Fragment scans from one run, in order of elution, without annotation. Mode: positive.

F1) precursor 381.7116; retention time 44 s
- 84.079/9
- 119.048/11
- 129.102/31
- 136.075/100
- 137.078/10
- 147.046/9
- 181.098/7
- 215.137/20
- 239.150/9
- 240.135/11

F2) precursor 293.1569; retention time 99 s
- 84.080/24
- 91.054/21
- 119.049/29
- 120.081/17
- 129.102/46
- 136.075/100
- 137.078/7
- 147.044/20
- 222.125/7
- 239.152/7

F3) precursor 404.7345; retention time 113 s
- 86.096/6
- 103.055/6
- 120.081/100
- 121.086/7
- 129.102/45
- 130.104/6
- 147.114/6
- 226.120/13
- 244.130/8
- 331.166/7

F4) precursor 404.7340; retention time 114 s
- 84.080/9
- 120.081/100
- 121.082/5
- 129.102/47
- 130.106/7
- 147.111/8
- 218.152/8
- 226.122/13
- 244.129/11
- 313.152/7

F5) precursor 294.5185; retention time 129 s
- 86.097/1
- 91.054/14
- 118.066/2
- 119.050/18
- 120.053/2
- 129.104/1
- 136.076/100
- 137.078/12
- 173.131/3
- 255.146/1

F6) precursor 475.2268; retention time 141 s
- 70.066/14
- 150.059/20
- 183.114/12
- 199.109/99
- 200.112/11
- 201.124/27
- 227.104/100
- 228.107/12
- 249.129/11
- 326.174/15

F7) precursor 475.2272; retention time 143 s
- 70.066/17
- 150.059/21
- 183.114/8
- 199.109/100
- 200.113/10
- 201.125/28
- 227.105/95
- 228.108/11
- 249.129/11
- 326.174/14

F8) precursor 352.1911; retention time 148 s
- 86.097/42
- 123.045/9
- 136.077/100
- 143.119/12
- 147.045/9
- 165.056/60
- 171.116/8
- 182.083/81
- 193.099/33
- 239.105/31

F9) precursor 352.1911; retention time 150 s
- 86.097/58
- 110.073/10
- 129.104/12
- 136.076/100
- 143.121/8
- 147.045/11
- 165.056/55
- 182.082/85
- 193.100/31
- 239.105/23

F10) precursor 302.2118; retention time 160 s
- 84.045/5
- 103.055/15
- 104.058/7
- 112.088/8
- 120.082/100
- 121.085/36
- 132.103/6
- 157.111/8
- 287.154/15
- 288.158/14

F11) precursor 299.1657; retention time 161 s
- 70.066/5
- 103.055/17
- 112.088/7
- 120.082/100
- 121.085/9
- 157.110/6
- 166.088/4
- 185.106/4
- 228.105/5
- 287.155/18

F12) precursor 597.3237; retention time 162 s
- 120.082/12
- 276.138/8
- 277.123/6
- 287.154/27
- 288.157/6
- 294.150/6
- 304.182/12
- 433.227/10
- 450.254/27
- 597.324/100

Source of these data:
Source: Mus musculus
Mass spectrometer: impact
Method: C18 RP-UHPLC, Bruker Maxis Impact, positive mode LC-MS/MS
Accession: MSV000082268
